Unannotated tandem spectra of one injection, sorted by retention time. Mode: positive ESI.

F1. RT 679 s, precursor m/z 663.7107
661.559 17
661.471 30
661.423 20
660.941 24
660.684 63
660.439 45
660.183 100
659.952 16
649.678 18
541.347 16
493.297 16
475.299 18
438.786 16
410.268 18
216.926 17
158.966 31
133.091 20

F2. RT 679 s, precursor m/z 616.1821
613.406 100
547.374 62
80.950 65

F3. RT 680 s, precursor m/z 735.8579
733.992 52
733.737 73
733.481 100
733.232 82
732.983 66
687.472 77
687.138 98
686.805 88
569.377 60
496.329 71
482.314 59
467.308 87
453.297 73
447.294 54
438.288 71
419.266 59

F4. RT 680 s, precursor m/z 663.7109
661.450 53
660.951 29
660.690 96
660.424 29
660.188 100
628.919 28
612.411 28
577.387 27
569.377 27
540.363 30
533.344 44
526.342 30
504.831 27
497.319 29
446.284 29
409.264 36
389.255 29
388.242 34
226.951 27

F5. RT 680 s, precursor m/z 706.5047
703.718 8
703.478 12
703.229 11
703.144 4
702.813 8
688.145 10
687.807 26
687.471 59
687.138 100
686.804 89

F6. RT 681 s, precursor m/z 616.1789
616.665 31
616.412 58
616.239 3
616.159 100
616.061 3
615.912 74
615.656 3
615.434 3

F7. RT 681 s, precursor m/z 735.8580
733.984 35
733.737 59
733.488 88
733.233 100
732.984 50
687.477 41
687.138 39
686.800 35
540.353 28
496.834 28
482.317 31
453.292 53
438.289 34
424.273 37
419.265 28
409.269 39
395.252 50
389.252 32

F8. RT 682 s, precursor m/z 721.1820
719.226 47
718.975 59
718.719 57
718.482 83
718.241 58
717.976 49
717.735 68
701.477 75
547.368 59
518.341 46
505.337 41
496.330 57
489.322 59
467.307 100
460.299 60
447.294 54
438.288 73
431.284 63
409.267 44
402.265 50
389.250 50
375.232 47
186.127 48
117.095 67

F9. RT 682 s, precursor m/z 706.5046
703.976 5
703.728 11
703.472 15
703.227 12
703.153 5
702.976 11
702.821 8
688.140 7
687.805 30
687.472 56
687.137 100
686.803 90
685.954 5
554.374 4
505.340 4
447.297 5

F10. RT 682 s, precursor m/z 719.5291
717.980 63
717.739 49
717.484 62
717.174 26
716.822 27
716.494 100
716.152 35
701.481 36
679.461 39
665.442 29
621.414 33
547.366 44
505.330 37
496.331 40
489.325 41
467.311 38
460.302 63
447.292 39
433.276 26
431.785 28
431.280 48
409.773 31
402.257 38
380.250 39
175.135 33
117.093 42

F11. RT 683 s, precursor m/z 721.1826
718.237 58
717.737 72
701.811 56
701.485 54
679.456 68
547.364 66
505.336 51
496.328 76
489.827 51
489.322 99
467.310 58
438.286 73
431.281 100
409.269 55
389.252 65
380.248 54
373.239 68
117.094 61
99.086 54

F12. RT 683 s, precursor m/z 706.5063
703.975 6
703.721 14
703.474 19
703.224 18
703.169 5
702.970 10
688.142 8
687.805 20
687.472 47
687.136 92
686.804 100
685.958 5
679.462 8
621.410 6
554.374 5
525.351 7
505.328 8
496.332 7
467.815 6
467.309 7
447.291 10
438.788 5
438.289 11
409.264 8
389.250 5
380.250 8
331.211 6
175.135 7
117.093 5

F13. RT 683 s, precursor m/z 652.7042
650.427 43
649.932 57
649.429 100
649.184 93
648.909 28
642.435 29
592.396 27
570.387 35
504.318 30
446.296 30
216.928 33
170.032 37
89.063 39

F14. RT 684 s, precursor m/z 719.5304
717.986 96
717.735 100
717.489 55
716.486 57
716.154 52
679.462 37
621.415 56
607.404 36
547.362 35
505.341 34
496.334 45
491.318 36
489.320 64
467.314 45
460.803 40
460.296 43
447.293 61
438.287 54
433.276 54
431.284 64
402.261 62
389.252 53
380.247 35

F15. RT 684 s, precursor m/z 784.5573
782.280 27
782.209 23
781.874 27
765.516 28
765.181 36
764.866 32
740.479 23
736.504 64
736.165 68
735.835 100
735.499 99
721.493 72
721.163 97
720.821 64
706.825 35
706.486 54
687.459 25
686.807 31
591.882 23
497.320 65
496.842 25
460.304 37
409.770 33
380.248 25
216.925 33
157.108 27

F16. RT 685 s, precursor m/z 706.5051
703.974 14
703.719 13
703.477 30
703.222 24
702.980 13
687.809 29
687.469 50
687.137 95
686.804 100
679.460 25
621.419 15
563.378 18
525.353 14
505.334 16
496.832 17
496.328 27
467.814 14
467.309 27
447.296 19
438.290 27
409.267 22
389.252 26
380.750 12
380.247 21
371.243 14
313.199 12
186.128 14
175.135 15
117.093 20

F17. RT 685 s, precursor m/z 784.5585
782.528 48
781.522 53
769.858 53
737.508 47
736.509 26
736.170 83
735.833 91
735.503 64
721.492 92
721.162 100
720.823 61
706.818 29
706.472 31
706.148 43
686.806 38
584.883 28
555.354 37
525.353 44
497.319 36
489.319 35
468.303 61
467.302 33
439.273 39
410.261 40
389.246 33
380.241 33
233.179 31
216.921 31
187.117 26
186.127 28
177.118 29

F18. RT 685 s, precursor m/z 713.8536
712.151 13
711.971 28
711.728 62
711.474 100
711.223 93
710.972 61
688.143 17
687.807 34
687.472 24
687.140 11
679.458 13
554.374 11
525.351 20
518.845 15
518.346 15
496.325 18
491.318 15
489.823 16
489.321 30
467.311 34
460.803 23
460.303 49
447.292 22
438.790 12
438.285 29
433.278 18
431.280 40
409.766 12
409.268 21
402.256 29
389.249 19
380.247 26
373.237 16
351.225 12
344.216 12
117.094 17

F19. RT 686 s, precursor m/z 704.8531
703.221 22
702.974 20
702.480 34
702.153 42
701.811 100
701.479 43
687.466 21
687.135 34
686.805 31
680.462 15
679.462 33
621.419 26
563.371 24
554.376 18
525.857 19
525.353 27
505.331 30
496.834 18
496.330 31
467.812 25
467.311 44
447.294 32
438.287 38
409.766 15
409.269 30
389.252 22
380.245 23
351.225 16
186.127 14
117.094 22

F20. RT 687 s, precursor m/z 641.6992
638.428 100
638.180 59
519.336 53
504.325 51
453.295 45

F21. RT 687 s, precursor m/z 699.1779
697.467 27
697.214 37
696.966 70
696.709 73
696.461 53
681.207 23
679.458 29
621.417 27
583.895 27
563.375 22
554.867 27
554.366 36
525.856 34
525.351 59
505.333 46
496.830 29
496.329 74
487.323 30
467.813 47
467.310 97
447.293 82
438.789 58
438.286 100
409.770 45
409.268 81
389.252 67
380.252 61
371.242 27
351.228 49
331.210 31
313.199 31
233.178 26
186.128 26
157.125 26
157.105 34
117.093 51

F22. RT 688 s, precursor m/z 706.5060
687.138 47
686.803 51
679.460 68
621.414 54
563.375 50
554.369 43
525.852 38
525.350 56
505.332 57
496.833 38
496.329 82
467.811 52
467.309 85
447.291 80
438.789 48
438.288 100
409.268 86
389.250 66
380.250 62
175.136 39
117.092 39

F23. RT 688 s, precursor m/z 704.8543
703.220 32
702.976 44
702.157 42
701.815 100
701.476 43
687.134 43
686.801 46
679.460 62
621.419 61
563.378 70
554.372 31
525.854 32
525.352 71
505.334 77
496.332 76
467.813 31
467.307 73
447.294 83
438.790 39
438.290 95
409.766 40
409.269 74
389.253 59
380.747 34
380.246 50
371.244 35
186.126 40
175.135 30
117.093 42

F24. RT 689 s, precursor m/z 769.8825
750.739 16
721.833 26
721.494 73
721.160 100
720.822 61
707.153 27
706.818 53
706.487 41
706.154 45
620.411 19
563.384 19
562.368 16
521.324 18
505.334 23
504.833 26
504.318 17
467.313 19
463.290 15
460.300 16
447.292 16
446.293 25
438.290 16
417.264 18
388.244 28
380.245 22
175.134 18
133.090 15
117.094 28
87.049 17

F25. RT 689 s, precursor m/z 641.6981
639.421 100
638.689 64
638.206 83
638.149 69
637.967 92
533.351 71
482.818 67

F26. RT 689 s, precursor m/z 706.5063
679.459 83
621.417 70
563.376 67
525.349 87
505.334 78
496.329 99
467.310 96
447.293 76
438.289 100
409.768 54
409.267 99
389.252 75
380.245 65

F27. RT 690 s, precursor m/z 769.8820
766.181 28
755.180 29
753.504 26
721.841 25
721.493 83
721.165 100
720.825 80
707.150 32
706.821 52
706.486 91
706.147 63
562.368 31
533.348 31
525.353 28
475.305 31
467.307 54
453.288 27
447.291 29
446.285 54
417.270 40
405.252 25
388.249 30
380.247 37
157.125 40

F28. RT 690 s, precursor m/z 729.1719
707.491 12
707.154 37
706.819 62
706.484 100
706.149 85

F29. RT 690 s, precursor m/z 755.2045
753.012 8
752.848 14
739.745 9
738.494 8
736.506 9
736.170 31
735.831 37
735.500 20
731.488 8
711.720 9
711.196 9
710.979 12
707.155 26
706.817 82
706.483 100
706.148 70
700.217 9
583.392 9
540.357 10
482.822 9
482.310 13
477.302 8
467.309 15
453.797 9
447.289 14
424.274 9
395.249 11
389.252 11
175.133 12
132.104 20

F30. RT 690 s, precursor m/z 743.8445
741.175 10
740.844 19
740.510 21
740.169 11
722.515 5
722.164 20
721.827 31
721.497 85
721.160 100
720.825 93
706.825 5
706.491 8
706.144 6
132.104 13

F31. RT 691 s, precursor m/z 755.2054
752.857 15
752.524 9
752.194 12
751.515 9
737.503 16
736.172 10
735.839 18
735.495 17
723.502 8
707.488 18
707.149 21
706.819 75
706.482 100
706.147 44
679.457 7
621.413 9
554.374 7
540.360 8
511.844 9
511.331 7
467.324 7
453.799 10
453.296 8
447.291 11
424.279 14
409.773 8
402.262 9
380.243 7
361.221 8
186.127 9
175.137 8
132.104 17
87.049 10

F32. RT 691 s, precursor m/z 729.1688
707.824 6
707.489 11
707.154 37
706.819 74
706.484 100
706.149 98

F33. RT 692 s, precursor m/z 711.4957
709.981 4
709.746 8
709.485 6
708.492 17
708.157 48
707.965 6
707.823 100
707.487 30
707.152 11
706.814 7
706.488 6
687.478 5
687.142 8
686.800 5
547.363 6
525.349 6
518.347 5
496.330 5
491.318 5
489.828 5
467.810 5
467.312 8
460.798 5
447.291 7
438.288 6
433.287 5
431.282 4
409.268 7
402.259 6
380.744 5
380.247 6
351.221 5
344.221 5
313.202 4
186.125 5
117.095 4

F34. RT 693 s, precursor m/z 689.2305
687.470 76
687.138 100
686.802 97
686.700 4
686.451 6
686.206 4
685.955 7
685.704 15
679.464 5
670.718 4
670.211 5
669.959 4
621.416 6
563.380 6
505.333 4
291.214 5
157.123 4
157.106 4
137.109 5
117.094 6
108.089 7
99.085 5
87.048 5

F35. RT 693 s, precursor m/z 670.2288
668.466 16
668.116 19
667.939 14
667.787 42
667.693 61
667.446 100
667.194 84
667.137 13
666.949 52
666.700 24
666.455 14
652.938 42
652.694 25
652.432 49
554.368 15
438.290 17
380.247 14

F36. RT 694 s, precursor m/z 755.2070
737.503 22
707.490 18
707.157 42
706.819 91
706.488 100
706.147 64
679.459 24
621.423 18
569.371 18
540.353 23
518.345 20
511.335 16
482.316 25
467.309 23
453.296 19
438.283 27
424.272 21
395.249 18
117.095 17

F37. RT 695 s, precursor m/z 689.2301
687.670 4
687.470 62
687.359 4
687.136 100
686.886 4
686.799 87
686.128 4
685.951 6
685.697 10
679.455 7
670.215 9
621.426 5
563.376 9
512.335 4
233.180 4
226.952 5
175.137 8
157.126 6
137.110 7
117.093 6
115.078 7

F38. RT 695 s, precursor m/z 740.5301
738.757 6
738.494 7
737.499 12
736.833 6
726.265 6
722.476 10
722.223 16
722.168 12
721.976 9
721.831 30
721.496 47
721.161 100
720.823 71
706.163 5
679.463 7
563.371 7
547.347 6
545.366 6
525.344 7
518.844 6
496.839 5
447.290 6
438.289 16
409.767 5
409.268 6
389.254 8
373.241 6
313.202 5
226.952 6
186.126 7
175.135 6
132.104 23
118.089 7
87.044 5
86.099 10

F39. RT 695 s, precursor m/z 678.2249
676.460 17
675.453 21
675.192 65
674.960 73
674.696 100
664.189 16
663.952 22
642.921 15
548.850 18
519.332 15
496.331 19
438.277 18

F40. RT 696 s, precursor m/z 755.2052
737.494 24
709.459 19
707.482 19
707.145 30
706.822 81
706.487 100
706.149 67
569.380 19
540.357 20
511.336 36
496.330 28
482.314 26
467.810 19
467.311 29
460.301 22
453.293 24
447.295 20
438.287 29
419.266 19

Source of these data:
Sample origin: Mus musculus
Instrument: impact
This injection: material: feces; infection phase: post; latitude and longitude as deposited: 32.84 N, 117.26 W; method: LC-MS C18 positive ESI, maXis Impact; extract: 50% methanol; treatment: uninfected control; health: healthy; time: day 10 post-infection
